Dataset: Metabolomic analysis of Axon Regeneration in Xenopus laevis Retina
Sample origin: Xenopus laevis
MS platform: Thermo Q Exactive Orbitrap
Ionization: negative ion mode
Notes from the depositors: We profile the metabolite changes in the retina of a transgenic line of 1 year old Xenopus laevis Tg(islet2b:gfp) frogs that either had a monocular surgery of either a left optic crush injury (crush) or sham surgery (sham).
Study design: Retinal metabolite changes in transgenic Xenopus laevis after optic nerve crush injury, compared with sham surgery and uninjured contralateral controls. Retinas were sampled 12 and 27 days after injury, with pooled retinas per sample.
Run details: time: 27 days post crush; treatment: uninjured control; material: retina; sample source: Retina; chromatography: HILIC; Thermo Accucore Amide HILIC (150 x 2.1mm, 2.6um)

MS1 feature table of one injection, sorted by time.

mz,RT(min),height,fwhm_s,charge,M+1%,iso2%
172.842,5.45,5.4e4,3,-,-,-
118.923,5.45,5.3e4,12,-,-,-
145.931,5.45,5.3e4,4,-,-,-
156.056,5.45,5.2e4,5,-,-,-
158.938,5.45,5.0e4,4,-,-,-
174.839,5.45,4.5e4,5,-,-,-
210.931,5.45,4.5e4,12,-,-,-
114.933,5.45,4.1e4,7,-,-,-
180.892,5.45,3.8e4,5,-,-,-
133.923,5.45,3.4e4,9,-,-,-
156.865,5.45,3.2e4,4,-,-,-
163.897,5.45,3.2e4,6,-,-,-
151.873,5.45,3.2e4,6,-,-,-
100.932,5.45,3.1e4,4,-,-,-
118.926,5.45,3.0e4,4,-,-,-
170.863,5.45,2.7e4,6,-,-,-
172.093,5.45,2.6e4,8,-,-,-
151.889,5.45,2.6e4,13,-,-,-
173.829,5.45,2.3e4,5,-,-,-
117.935,5.45,2.2e4,4,-,-,-
173.926,5.45,2.1e4,6,-,-,-
176.889,5.45,2.1e4,13,-,-,-
170.833,5.45,2.0e4,7,-,-,-
118.899,5.45,2.0e4,6,-,-,-
171.830,5.45,1.9e4,7,-,-,-
260.816,5.45,1.9e4,5,-,-,-
172.064,5.45,1.9e4,8,-,-,-
215.877,5.45,1.8e4,7,-,-,-
187.926,5.45,1.7e4,6,-,-,-
168.836,5.45,1.6e4,6,-,-,-
140.912,5.45,1.5e4,6,-,-,-
176.913,5.45,1.5e4,6,-,-,-
173.857,5.45,1.4e4,6,-,-,-
182.889,5.45,1.4e4,8,-,-,-
177.897,5.45,1.3e4,6,-,-,-
187.941,5.45,1.3e4,16,-,-,-
172.830,5.45,1.3e4,6,-,-,-
101.940,5.45,1.2e4,6,-,-,-
333.800,5.45,1.2e4,6,-,-,-
196.901,5.45,1.1e4,13,-,-,-
165.894,5.45,1.0e4,6,-,-,-
161.918,5.45,9.7e3,18,-,-,-
294.982,5.45,9.4e3,18,-,-,-
224.819,5.45,9.4e3,7,-,-,-
315.834,5.45,8.6e3,5,-,-,-
191.919,5.45,8.4e3,21,-,-,-
194.906,5.47,1.1e5,5,-,-,-
195.906,5.47,1.7e4,8,-,-,-
286.912,5.49,1.2e4,16,-,-,-
288.909,5.51,9.3e3,13,-,-,-
189.921,5.52,2.3e5,7,-,-,-
132.899,5.52,2.0e5,4,-,-,-
128.959,5.52,2.0e5,7,-,-,-
142.928,5.52,1.5e5,8,-,-,-
179.892,5.52,1.5e5,8,-,-,-
307.990,5.52,1.3e5,4,1,6,31
99.925,5.52,1.0e5,9,-,-,-
146.921,5.52,8.2e4,10,-,-,-
104.953,5.52,6.1e4,5,-,-,-
318.019,5.52,5.7e4,7,-,-,-
113.925,5.52,4.9e4,12,-,-,-
138.889,5.52,3.4e4,8,-,-,-
256.920,5.52,2.8e4,7,-,-,-
117.918,5.52,2.4e4,18,-,-,-
144.919,5.52,1.8e4,4,-,-,-
100.925,5.52,1.5e4,15,-,-,-
308.991,5.52,1.3e4,13,-,-,-
134.921,5.52,1.2e4,7,-,-,-
236.953,5.52,9.4e3,9,-,-,-
117.924,5.52,9.3e3,8,-,-,-
223.050,5.54,1.1e5,5,-,-,-
174.933,5.54,1.5e4,14,-,-,-
244.877,5.54,9.4e3,21,-,-,-
114.935,5.54,8.5e3,5,-,-,-
82.953,5.56,1.8e5,3,-,-,-
186.103,5.58,1.7e5,7,-,-,-
299.069,5.58,1.1e5,8,-,-,-
116.920,5.58,1.0e5,10,-,-,-
269.038,5.58,9.1e4,9,-,-,-
135.970,5.58,7.9e4,9,-,-,-
215.033,5.58,7.0e4,9,-,-,-
172.091,5.58,5.6e4,10,-,-,-
220.049,5.58,5.3e4,7,-,-,-
248.072,5.58,5.0e4,7,-,-,-
158.938,5.58,4.5e4,9,-,-,-
182.022,5.58,4.1e4,9,-,-,-
134.896,5.58,3.5e4,10,-,-,-
156.056,5.58,3.3e4,8,-,-,-
160.915,5.58,3.0e4,9,-,-,-
244.096,5.58,3.0e4,7,-,-,-
271.035,5.58,2.8e4,9,-,-,-
228.903,5.58,2.3e4,15,-,-,-
188.897,5.58,1.6e4,8,-,-,-
254.906,5.58,1.6e4,12,-,-,-
127.896,5.58,1.5e4,14,-,-,-
296.891,5.58,1.4e4,15,-,-,-
263.018,5.58,1.3e4,5,-,-,-
167.931,5.58,1.3e4,9,-,-,-
286.088,5.58,1.3e4,8,-,-,-
164.899,5.58,1.2e4,10,-,-,-
293.050,5.58,1.2e4,8,-,-,-
172.094,5.58,9.9e3,9,-,-,-
230.007,5.58,9.7e3,8,-,-,-
268.035,5.58,9.5e3,9,-,-,-
223.057,5.58,8.7e3,8,-,-,-
84.950,5.59,1.3e5,10,-,-,-
100.003,5.59,5.7e4,7,-,-,-
172.941,5.59,3.1e4,16,-,-,-
89.023,5.59,1.7e4,8,-,-,-
162.912,5.59,1.6e4,8,-,-,-
230.900,5.59,1.6e4,7,-,-,-
222.046,5.59,1.5e4,8,-,-,-
240.929,5.59,1.4e4,17,-,-,-
172.957,5.59,1.4e4,17,-,-,-
181.965,5.59,1.0e4,8,-,-,-
214.048,5.59,9.1e3,8,-,-,-
132.867,5.63,2.6e5,4,-,-,-
180.972,5.63,2.5e5,14,-,-,-
185.076,5.63,1.7e5,5,-,-,-
124.006,5.63,1.1e5,16,-,-,-
170.944,5.63,8.8e4,16,-,-,-
136.862,5.63,8.3e4,4,-,-,-
148.007,5.63,7.9e4,7,-,-,-
225.061,5.63,7.6e4,8,1,10,-
230.078,5.63,6.0e4,12,-,-,-
238.932,5.63,5.4e4,15,-,-,-
127.000,5.63,4.8e4,18,-,-,-
206.013,5.63,4.3e4,10,-,-,-
217.030,5.63,2.4e4,10,-,-,-
179.055,5.63,2.4e4,5,-,-,-
306.919,5.63,2.2e4,14,-,-,-
264.935,5.63,2.1e4,10,-,-,-
192.051,5.63,1.9e4,6,-,-,-
254.125,5.63,1.8e4,16,-,-,-
245.097,5.63,1.5e4,6,-,-,-
191.994,5.63,1.5e4,15,-,-,-
123.047,5.63,1.4e4,12,-,-,-
184.019,5.63,1.4e4,8,-,-,-
242.943,5.63,1.4e4,17,-,-,-
128.034,5.63,1.4e4,10,-,-,-
152.938,5.63,1.4e4,5,-,-,-
213.071,5.63,1.3e4,13,-,-,-
155.873,5.63,1.2e4,6,-,-,-
92.033,5.63,1.0e4,6,-,-,-
118.040,5.63,9.7e3,5,-,-,-
246.093,5.63,9.6e3,9,-,-,-
332.922,5.63,9.5e3,16,-,-,-
200.069,5.63,9.2e3,6,-,-,-
220.871,5.63,8.9e3,12,-,-,-
789.414,5.63,8.8e3,6,-,-,-
322.893,5.63,8.6e3,10,-,-,-
306.078,5.63,8.5e3,5,-,-,-
298.066,5.63,8.5e3,10,-,-,-
135.019,5.63,8.1e3,5,-,-,-
248.961,5.65,9.7e4,15,-,-,-
150.941,5.65,4.6e4,7,-,-,-
316.948,5.65,3.4e4,13,-,-,-
129.975,5.65,2.0e4,15,-,-,-
374.907,5.65,1.2e4,15,-,-,-
220.099,5.65,1.2e4,6,-,-,-
193.815,5.65,1.1e4,10,-,-,-
391.189,5.65,9.6e3,10,-,-,-
288.859,5.65,9.6e3,9,-,-,-
181.976,5.68,1.1e4,17,-,-,-
116.927,5.72,2.5e5,6,-,-,-
132.922,5.72,2.2e5,4,-,-,-
156.056,5.72,1.5e4,7,-,-,-
167.065,5.72,1.3e4,17,-,-,-
192.051,5.72,1.3e4,7,-,-,-
184.072,5.72,1.0e4,15,-,-,-
262.976,5.73,1.3e4,17,-,-,-
218.963,5.75,4.8e4,16,-,-,-
296.941,5.75,8.9e3,18,-,-,-
128.959,5.77,9.0e4,9,-,-,-
173.084,5.77,3.4e4,3,-,-,-
172.084,5.77,2.2e4,8,-,-,-
384.936,5.77,1.2e4,18,-,-,-
222.790,5.77,8.7e3,8,-,-,-
189.931,5.79,3.8e4,6,-,-,-
182.896,5.79,2.3e4,4,-,-,-
249.942,5.79,1.8e4,8,-,-,-
282.038,5.79,1.1e4,3,-,-,-
257.919,5.79,8.3e3,9,-,-,-
181.899,5.79,8.3e3,8,-,-,-
235.926,5.80,2.5e4,6,-,-,-
204.944,5.80,2.5e4,7,-,-,-
223.798,5.82,1.8e5,6,1,6,52
221.800,5.82,1.7e5,3,-,-,-
190.928,5.82,1.2e5,7,1,3,11
127.896,5.82,5.7e4,4,-,-,-
157.872,5.82,5.1e4,8,-,-,-
258.916,5.82,3.4e4,7,-,-,-
157.870,5.82,2.3e4,8,-,-,-
227.794,5.82,2.3e4,6,1,7,-
159.869,5.82,1.9e4,5,-,-,-
146.938,5.82,1.8e4,7,-,-,-
132.870,5.82,1.4e4,7,-,-,-
178.815,5.82,1.1e4,7,-,-,-
132.870,5.82,1.1e4,5,-,-,-
142.896,5.82,1.0e4,10,-,-,-
